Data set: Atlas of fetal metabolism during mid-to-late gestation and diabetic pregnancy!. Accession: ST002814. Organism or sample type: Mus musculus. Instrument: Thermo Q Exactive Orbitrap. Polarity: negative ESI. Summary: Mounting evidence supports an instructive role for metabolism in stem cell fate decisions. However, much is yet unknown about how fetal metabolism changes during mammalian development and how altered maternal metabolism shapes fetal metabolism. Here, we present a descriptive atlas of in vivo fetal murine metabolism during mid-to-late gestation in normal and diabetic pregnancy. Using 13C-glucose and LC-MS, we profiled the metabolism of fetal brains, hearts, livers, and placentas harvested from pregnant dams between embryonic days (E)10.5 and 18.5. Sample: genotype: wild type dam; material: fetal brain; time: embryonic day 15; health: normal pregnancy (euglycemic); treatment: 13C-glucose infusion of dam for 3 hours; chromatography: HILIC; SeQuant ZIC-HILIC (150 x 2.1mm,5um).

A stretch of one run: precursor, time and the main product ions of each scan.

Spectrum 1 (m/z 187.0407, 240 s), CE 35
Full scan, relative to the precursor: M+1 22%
**LARGE [>20%]** 187.0406,115.0194
**SMALL [<20%]** 71.0124,116.0227

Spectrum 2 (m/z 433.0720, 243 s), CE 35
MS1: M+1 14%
**LARGE [>20%]** 89.0230,117.0179,59.0124,71.0124
**SMALL [<20%]** 135.0291

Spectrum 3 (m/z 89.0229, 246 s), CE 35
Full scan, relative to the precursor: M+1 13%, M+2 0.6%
**LARGE [>20%]** 89.0230
**SMALL [<20%]** 71.0124,87.0075

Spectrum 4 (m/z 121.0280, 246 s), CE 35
**LARGE [>20%]** 121.0281
**SMALL [<20%]** 93.0332,79.9559,108.0197,95.8948,62.0783,69.0366

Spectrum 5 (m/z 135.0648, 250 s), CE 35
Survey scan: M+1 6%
**LARGE [>20%]** 87.0437,92.0240
**SMALL [<20%]** 109.9406,85.0281,135.0644,69.0332,71.0124,55.0176

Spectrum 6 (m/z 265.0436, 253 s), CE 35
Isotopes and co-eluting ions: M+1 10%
**LARGE [>20%]** 110.0233,94.0282,164.0317,124.0001
**SMALL [<20%]** 82.0285,111.0190,152.0342,96.9587,140.0345,122.0233,174.0159,150.0151,192.0255,192.8267

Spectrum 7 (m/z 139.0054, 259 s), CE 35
**LARGE [>20%]** 73.0280,78.9577,74.9922,122.9742

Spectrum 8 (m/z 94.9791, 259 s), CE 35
**LARGE [>20%]** 76.9686,94.9791

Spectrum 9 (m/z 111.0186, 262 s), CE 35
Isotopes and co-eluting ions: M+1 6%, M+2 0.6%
**LARGE [>20%]** 68.9943
**SMALL [<20%]** 95.9509,59.1316,55.3746,59.5325,61.7015

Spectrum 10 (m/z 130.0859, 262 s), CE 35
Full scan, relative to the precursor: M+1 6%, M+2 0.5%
**LARGE [>20%]** 130.0859
**SMALL [<20%]** 88.0389,84.0802

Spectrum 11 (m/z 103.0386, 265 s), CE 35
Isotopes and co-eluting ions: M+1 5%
**LARGE [>20%]** 73.0280,103.0386
**SMALL [<20%]** 59.0124,59.0236,57.0332,60.0078

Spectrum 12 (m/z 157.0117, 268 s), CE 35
**LARGE [>20%]** 60.9916,74.0233,59.0125,128.0337,98.0230,116.0338,115.0749,60.0157
**SMALL [<20%]** 88.0387,97.0644,70.0282,69.0212,155.0207,86.8728

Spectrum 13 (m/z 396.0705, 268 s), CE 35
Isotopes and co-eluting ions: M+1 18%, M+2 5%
**LARGE [>20%]** 152.0009

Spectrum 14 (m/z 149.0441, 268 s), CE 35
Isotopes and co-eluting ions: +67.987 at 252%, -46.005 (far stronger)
**LARGE [>20%]** 75.0073,149.0442,131.0336
**SMALL [<20%]** 61.9900,121.0281,146.8518,68.0642

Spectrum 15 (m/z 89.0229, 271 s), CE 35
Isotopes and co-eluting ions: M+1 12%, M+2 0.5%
**LARGE [>20%]** 89.0230
**SMALL [<20%]** 87.0072,71.0123

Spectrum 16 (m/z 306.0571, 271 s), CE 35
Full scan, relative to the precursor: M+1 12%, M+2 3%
**LARGE [>20%]** 61.9869

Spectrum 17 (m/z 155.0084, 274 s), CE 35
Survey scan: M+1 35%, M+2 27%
**LARGE [>20%]** 111.0186
**SMALL [<20%]** 112.0220

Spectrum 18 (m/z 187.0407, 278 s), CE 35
**LARGE [>20%]** 187.0405,115.0194,125.0706,145.0605,127.0498
**SMALL [<20%]** 58.0285,169.0607,101.0706,128.0338,116.0226,102.0543,71.0122,114.0230

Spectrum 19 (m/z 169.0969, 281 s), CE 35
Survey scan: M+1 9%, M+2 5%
**LARGE [>20%]** 169.0968
**SMALL [<20%]** 94.9791,130.0859,125.0956,71.0125

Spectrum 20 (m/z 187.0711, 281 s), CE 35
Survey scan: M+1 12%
**LARGE [>20%]** 125.0706,127.0499,145.0605,115.0194,58.0284,187.0710
**SMALL [<20%]** 128.0339,101.0705,169.0603,143.0810,84.0439

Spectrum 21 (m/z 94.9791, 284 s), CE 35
**LARGE [>20%]** 76.9686,94.9791

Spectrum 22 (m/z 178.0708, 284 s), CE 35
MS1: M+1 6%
**LARGE [>20%]** 60.9917
**SMALL [<20%]** 116.0704

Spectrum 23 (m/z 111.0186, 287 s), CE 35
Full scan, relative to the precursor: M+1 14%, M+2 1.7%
**LARGE [>20%]** 111.0186
**SMALL [<20%]** 83.0124,67.0288,68.0127,54.0105

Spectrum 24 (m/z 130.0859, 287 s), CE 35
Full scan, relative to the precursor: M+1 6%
**LARGE [>20%]** 130.0859
**SMALL [<20%]** 130.0407,130.1251,130.0516

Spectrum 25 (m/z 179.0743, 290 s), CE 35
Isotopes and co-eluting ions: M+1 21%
**LARGE [>20%]** 163.0385,124.0058,135.0431,79.9560,119.0485,109.0148,70.9481

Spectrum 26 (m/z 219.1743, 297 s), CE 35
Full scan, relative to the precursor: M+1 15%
**LARGE [>20%]** 219.1746
**SMALL [<20%]** 131.0444

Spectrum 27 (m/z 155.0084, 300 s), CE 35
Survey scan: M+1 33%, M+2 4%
**LARGE [>20%]** 111.0186
**SMALL [<20%]** 112.0220,109.0392

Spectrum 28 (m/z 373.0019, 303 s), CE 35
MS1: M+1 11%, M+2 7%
**LARGE [>20%]** 199.0365,62.9627

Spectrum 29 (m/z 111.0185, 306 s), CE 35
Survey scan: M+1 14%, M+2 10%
**LARGE [>20%]** 68.9944
**SMALL [<20%]** 58.0196,50.0217,64.0139

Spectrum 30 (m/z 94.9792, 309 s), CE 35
**LARGE [>20%]** 76.9686,94.9792

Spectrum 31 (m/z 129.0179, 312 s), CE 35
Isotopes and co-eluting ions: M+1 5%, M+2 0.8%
**LARGE [>20%]** 67.0175,57.0332,58.9925,68.9943
**SMALL [<20%]** 85.0280,129.0175,71.0124,83.0122

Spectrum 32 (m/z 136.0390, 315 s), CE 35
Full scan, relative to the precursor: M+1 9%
**LARGE [>20%]** 92.0491,109.9407,136.0399,94.9792
**SMALL [<20%]** 66.0333,80.9637,94.0281,93.0447,93.0328,130.8378,55.9299,109.0898

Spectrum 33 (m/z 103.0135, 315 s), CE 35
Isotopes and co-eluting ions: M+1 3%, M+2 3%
**LARGE [>20%]** 59.0237
**SMALL [<20%]** 57.0332,60.0077,73.0281

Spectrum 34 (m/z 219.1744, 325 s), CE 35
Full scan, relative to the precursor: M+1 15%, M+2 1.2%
**LARGE [>20%]** 219.1746
**SMALL [<20%]** 144.0439

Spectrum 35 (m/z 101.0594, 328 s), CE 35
**LARGE [>20%]** 59.0237
**SMALL [<20%]** 59.0124,57.0332,60.0077,73.0280,59.0488

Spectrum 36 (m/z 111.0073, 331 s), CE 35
**LARGE [>20%]** 68.9943
**SMALL [<20%]** 69.0331,93.0160,72.9108,54.9915

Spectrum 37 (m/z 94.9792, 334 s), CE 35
**LARGE [>20%]** 76.9686,94.9791

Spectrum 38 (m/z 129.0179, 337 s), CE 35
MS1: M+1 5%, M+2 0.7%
**LARGE [>20%]** 67.0175,57.0332,58.9924,68.9943
**SMALL [<20%]** 85.0278,129.0177,83.0123

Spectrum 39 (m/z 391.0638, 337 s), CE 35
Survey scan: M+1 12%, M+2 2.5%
**LARGE [>20%]** 199.0366
**SMALL [<20%]** 62.9627

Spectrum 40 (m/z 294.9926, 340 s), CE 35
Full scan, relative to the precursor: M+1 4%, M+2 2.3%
**LARGE [>20%]** 155.0143,111.0073,138.9861,120.9754,232.9924,188.9850,129.0178
**SMALL [<20%]** 83.0123,144.9948,189.0015,160.9894

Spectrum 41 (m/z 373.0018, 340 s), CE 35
**LARGE [>20%]** 199.0366,62.9627
**SMALL [<20%]** 198.9527,129.0179,80.9732,85.0280,216.9636

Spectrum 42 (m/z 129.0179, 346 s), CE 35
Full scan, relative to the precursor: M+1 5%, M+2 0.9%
**LARGE [>20%]** 88.0390

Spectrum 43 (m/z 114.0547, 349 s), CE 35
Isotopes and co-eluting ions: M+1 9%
**LARGE [>20%]** 114.0546
**SMALL [<20%]** 66.0334,71.0123,86.0232,112.0388

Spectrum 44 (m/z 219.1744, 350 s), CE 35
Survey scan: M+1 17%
**LARGE [>20%]** 219.1745
**SMALL [<20%]** 114.0546

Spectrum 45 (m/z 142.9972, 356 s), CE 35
**LARGE [>20%]** 56.9944,74.0232,71.0123,88.0389,101.0593,83.0488,84.0439,115.0022
**SMALL [<20%]** 116.0340,100.9841,70.0286,103.0497,98.0231,60.9917

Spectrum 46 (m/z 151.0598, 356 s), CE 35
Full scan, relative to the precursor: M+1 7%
**LARGE [>20%]** 78.9576,71.0124,118.0817,127.9707,75.0526,92.1167

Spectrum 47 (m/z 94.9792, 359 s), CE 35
**LARGE [>20%]** 76.9686,94.9791

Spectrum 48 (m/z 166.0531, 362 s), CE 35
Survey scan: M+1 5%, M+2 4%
**LARGE [>20%]** 166.0531,79.9559
**SMALL [<20%]** 68.9944,80.9636,124.0061

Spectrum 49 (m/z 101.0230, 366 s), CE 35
**LARGE [>20%]** 56.9944,60.9917
**SMALL [<20%]** 99.0412

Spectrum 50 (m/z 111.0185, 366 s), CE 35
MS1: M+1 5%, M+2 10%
**LARGE [>20%]** 83.0124,111.0187
**SMALL [<20%]** 71.0123,55.0175

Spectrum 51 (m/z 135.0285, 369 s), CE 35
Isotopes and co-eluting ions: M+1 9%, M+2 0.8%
**LARGE [>20%]** 75.0073,135.0284
**SMALL [<20%]** 72.9917,117.0179,89.0230,59.0124

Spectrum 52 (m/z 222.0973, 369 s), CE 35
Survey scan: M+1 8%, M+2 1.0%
**LARGE [>20%]** 60.9917,73.0280,101.0229
**SMALL [<20%]** 71.0124,130.0495,59.9839,59.0125,57.0332,87.0074

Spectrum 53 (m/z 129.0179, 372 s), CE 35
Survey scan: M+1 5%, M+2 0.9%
**LARGE [>20%]** 67.0175,57.0332,68.9943,58.9924,85.0280
**SMALL [<20%]** 129.0177,71.0125,83.0123

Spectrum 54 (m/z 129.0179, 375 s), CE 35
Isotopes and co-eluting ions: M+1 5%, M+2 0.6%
**LARGE [>20%]** 114.0182,88.0390,72.9918,70.0285,87.0440
**SMALL [<20%]** 59.0126,86.0236,85.0280,88.0947,52.9010

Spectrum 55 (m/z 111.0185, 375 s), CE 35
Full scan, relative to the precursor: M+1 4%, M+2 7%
**LARGE [>20%]** 68.9942
**SMALL [<20%]** 72.9916,85.0281,66.0333,86.0234,69.0330,72.0034

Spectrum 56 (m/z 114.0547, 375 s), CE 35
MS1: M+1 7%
**LARGE [>20%]** 114.0546
**SMALL [<20%]** 71.0125,86.0233,66.0334,112.0391

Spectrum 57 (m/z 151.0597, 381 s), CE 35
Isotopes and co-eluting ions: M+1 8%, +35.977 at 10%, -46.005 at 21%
**LARGE [>20%]** 78.9575,122.0362,131.9721,61.9671

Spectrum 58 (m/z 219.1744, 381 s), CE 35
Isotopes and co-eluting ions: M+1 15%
**LARGE [>20%]** 219.1746
**SMALL [<20%]** 60.9917,99.0438,157.0105

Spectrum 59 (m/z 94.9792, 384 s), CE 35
**LARGE [>20%]** 76.9686,94.9791

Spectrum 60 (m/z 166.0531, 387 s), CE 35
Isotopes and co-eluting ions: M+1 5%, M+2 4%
**LARGE [>20%]** 166.0531,79.9559
**SMALL [<20%]** 124.0139,68.9943,80.9636,96.0189

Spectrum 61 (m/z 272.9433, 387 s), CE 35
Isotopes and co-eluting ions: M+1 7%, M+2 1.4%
**LARGE [>20%]** 80.9154

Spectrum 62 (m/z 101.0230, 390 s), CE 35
**LARGE [>20%]** 56.9944,60.9917
**SMALL [<20%]** 99.0413,73.0279

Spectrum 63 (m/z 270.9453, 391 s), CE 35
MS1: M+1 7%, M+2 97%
**LARGE [>20%]** 78.9174

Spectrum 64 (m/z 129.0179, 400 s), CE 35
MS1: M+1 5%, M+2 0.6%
**LARGE [>20%]** 67.0175,57.0332,85.0281,68.9943,58.9924
**SMALL [<20%]** 129.0180,83.0123,74.0231,111.0072,71.0123

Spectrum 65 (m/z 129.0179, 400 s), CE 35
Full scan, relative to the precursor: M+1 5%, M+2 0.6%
**LARGE [>20%]** 74.0232,87.0551,88.0389,87.0434,112.0392
**SMALL [<20%]** 59.0123,72.9910,58.0280,85.8842

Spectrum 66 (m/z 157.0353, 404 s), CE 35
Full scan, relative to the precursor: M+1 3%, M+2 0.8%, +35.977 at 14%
**LARGE [>20%]** 97.0029,114.0295
**SMALL [<20%]** 71.0237,157.0353,118.0496,113.0590,140.0088,112.0367

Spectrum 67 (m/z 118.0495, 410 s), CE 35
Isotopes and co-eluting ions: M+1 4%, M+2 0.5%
**LARGE [>20%]** 74.0233,72.0077,118.0495

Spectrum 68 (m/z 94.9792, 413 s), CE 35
**LARGE [>20%]** 76.9686,94.9791

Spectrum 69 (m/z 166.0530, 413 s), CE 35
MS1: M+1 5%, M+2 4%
**LARGE [>20%]** 166.0530,79.9559
**SMALL [<20%]** 68.9943,80.9637

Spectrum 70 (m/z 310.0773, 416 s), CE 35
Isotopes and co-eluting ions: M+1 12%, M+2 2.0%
**LARGE [>20%]** 112.9866,118.0495,142.9971,111.0074
**SMALL [<20%]** 71.0124,72.0076,99.0073,83.0123,124.0059,173.0080,74.0233,87.0071,129.0179

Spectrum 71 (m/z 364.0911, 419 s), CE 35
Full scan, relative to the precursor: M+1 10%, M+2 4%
**LARGE [>20%]** 124.0059

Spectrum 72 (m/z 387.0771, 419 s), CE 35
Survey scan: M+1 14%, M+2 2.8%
**LARGE [>20%]** 195.0499
**SMALL [<20%]** 177.0392,75.0073,129.0179

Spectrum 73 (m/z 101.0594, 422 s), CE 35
**LARGE [>20%]** 60.0076,57.0332,59.0124,59.0239
**SMALL [<20%]** 60.8930

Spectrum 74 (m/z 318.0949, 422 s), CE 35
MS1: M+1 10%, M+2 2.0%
**LARGE [>20%]** 171.0051,78.9575,124.9994,197.0209,152.9945,60.9917
**SMALL [<20%]** 182.0575,226.0479,96.9681,126.0017,181.0259,122.9837

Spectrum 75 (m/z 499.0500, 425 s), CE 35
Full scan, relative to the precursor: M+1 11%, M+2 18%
**LARGE [>20%]** 124.0059

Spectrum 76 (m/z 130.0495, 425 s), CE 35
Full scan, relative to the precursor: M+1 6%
**LARGE [>20%]** 88.0389,130.0495
**SMALL [<20%]** 128.0338

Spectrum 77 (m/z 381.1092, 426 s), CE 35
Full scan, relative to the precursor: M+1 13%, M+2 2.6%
**LARGE [>20%]** 124.0059

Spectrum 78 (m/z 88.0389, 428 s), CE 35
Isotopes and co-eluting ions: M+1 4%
**LARGE [>20%]** 88.0390
**SMALL [<20%]** 88.0182,88.0628,88.0127

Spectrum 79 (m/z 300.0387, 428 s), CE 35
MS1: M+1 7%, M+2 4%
**LARGE [>20%]** 124.0059,175.0235
**SMALL [<20%]** 115.0023,79.9558

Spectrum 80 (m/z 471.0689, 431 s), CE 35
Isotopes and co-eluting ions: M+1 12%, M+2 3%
**LARGE [>20%]** 78.9576,346.0551,96.9682
**SMALL [<20%]** 124.0059,134.0458,211.0005,150.9789

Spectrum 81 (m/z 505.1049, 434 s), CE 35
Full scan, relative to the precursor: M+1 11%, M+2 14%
**LARGE [>20%]** 124.0059

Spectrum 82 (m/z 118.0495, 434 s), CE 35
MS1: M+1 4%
**LARGE [>20%]** 74.0233,72.0077,118.0495

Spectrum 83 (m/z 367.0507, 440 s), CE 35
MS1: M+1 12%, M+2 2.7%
**LARGE [>20%]** 175.0235,115.0023,87.0073,71.0124
**SMALL [<20%]** 129.0178,101.0229,57.0332,59.0124,85.0281,147.0285,89.0230

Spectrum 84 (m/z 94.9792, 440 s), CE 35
**LARGE [>20%]** 76.9686,94.9791

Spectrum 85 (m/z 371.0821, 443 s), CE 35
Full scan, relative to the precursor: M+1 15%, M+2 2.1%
**LARGE [>20%]** 195.0498,175.0235,115.0022
**SMALL [<20%]** 75.0073,129.0178,159.0286,71.0124,87.0073,177.0393,99.0072

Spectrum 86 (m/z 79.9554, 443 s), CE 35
**LARGE [>20%]** 79.9559
**SMALL [<20%]** 55.9821

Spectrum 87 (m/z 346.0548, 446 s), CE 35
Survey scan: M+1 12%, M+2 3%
**LARGE [>20%]** 78.9576,96.9681
**SMALL [<20%]** 134.0457,150.9788,346.0548

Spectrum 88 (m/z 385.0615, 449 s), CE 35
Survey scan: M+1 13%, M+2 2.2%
**LARGE [>20%]** 87.0074,129.0179,147.0286,191.0185,57.0332,175.0236
**SMALL [<20%]** 111.0074,85.0280,115.0023,101.0230,71.0124,75.0073,165.0394,83.0125

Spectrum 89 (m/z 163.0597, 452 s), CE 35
**LARGE [>20%]** 124.0059,101.0504,100.0471
**SMALL [<20%]** 103.0298,59.0399,58.0365,57.0332,96.9648,101.0229,59.0124,152.9703,71.0124,103.0022,79.9560

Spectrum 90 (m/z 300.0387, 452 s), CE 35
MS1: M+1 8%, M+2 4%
**LARGE [>20%]** 124.0059,175.0235
**SMALL [<20%]** 115.0023

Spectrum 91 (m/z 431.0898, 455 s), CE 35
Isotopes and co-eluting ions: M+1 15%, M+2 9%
**LARGE [>20%]** 124.0059,143.0447,128.0338
**SMALL [<20%]** 210.0874,179.0450,160.0060,254.0775,272.0883,74.0233,306.0760,79.9558,177.0328,99.0549,146.0445
